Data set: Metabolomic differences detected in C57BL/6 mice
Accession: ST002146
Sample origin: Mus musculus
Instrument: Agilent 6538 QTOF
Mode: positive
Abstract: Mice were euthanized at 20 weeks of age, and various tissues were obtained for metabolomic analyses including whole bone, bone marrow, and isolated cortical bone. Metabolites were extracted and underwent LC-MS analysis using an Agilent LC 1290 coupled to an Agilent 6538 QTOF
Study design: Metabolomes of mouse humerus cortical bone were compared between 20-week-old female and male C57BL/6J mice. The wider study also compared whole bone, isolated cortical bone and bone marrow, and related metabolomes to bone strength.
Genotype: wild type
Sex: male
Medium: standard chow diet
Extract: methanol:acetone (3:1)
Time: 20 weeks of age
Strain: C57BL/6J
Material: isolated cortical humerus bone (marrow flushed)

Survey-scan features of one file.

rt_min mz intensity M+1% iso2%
1.75 348.027 3.4e3 - -
1.75 370.007 2.7e3 - -
1.75 486.026 2.0e3 - -
1.75 148.110 2.0e3 - -
1.75 162.996 1.9e3 - -
1.75 184.977 1.8e3 - -
1.75 111.088 1.2e3 - -
1.77 885.587 7.6e3 38 -
1.77 176.150 1.7e3 - -
1.77 831.487 1.3e3 - -
1.80 315.020 2.9e3 - -
1.80 751.507 2.4e3 - -
1.80 295.087 2.2e3 - -
1.80 121.086 1.9e3 - -
1.80 937.459 1.7e3 - -
1.80 812.553 1.7e3 - -
1.80 454.980 1.6e3 - -
1.80 749.535 1.2e3 - -
1.82 838.583 8.2e3 - -
1.82 105.001 2.8e3 - -
1.82 829.523 2.7e3 - -
1.82 601.312 1.7e3 - -
1.82 836.583 1.6e3 - -
1.82 198.125 1.6e3 - -
1.82 548.321 1.5e3 - -
1.82 210.023 1.2e3 - -
1.84 265.059 4.2e3 - -
1.84 332.972 3.4e3 - -
1.84 220.106 2.9e3 - -
1.84 196.128 2.1e3 - -
1.84 338.983 1.6e3 - -
1.86 348.020 2.4e3 - -
1.86 184.094 2.1e3 - -
1.86 439.010 2.0e3 - -
1.86 864.612 1.6e3 - -
1.86 483.025 1.6e3 - -
1.89 392.999 5.3e3 - -
1.89 364.157 4.6e3 - -
1.89 432.260 3.8e3 - -
1.89 383.031 2.5e3 - -
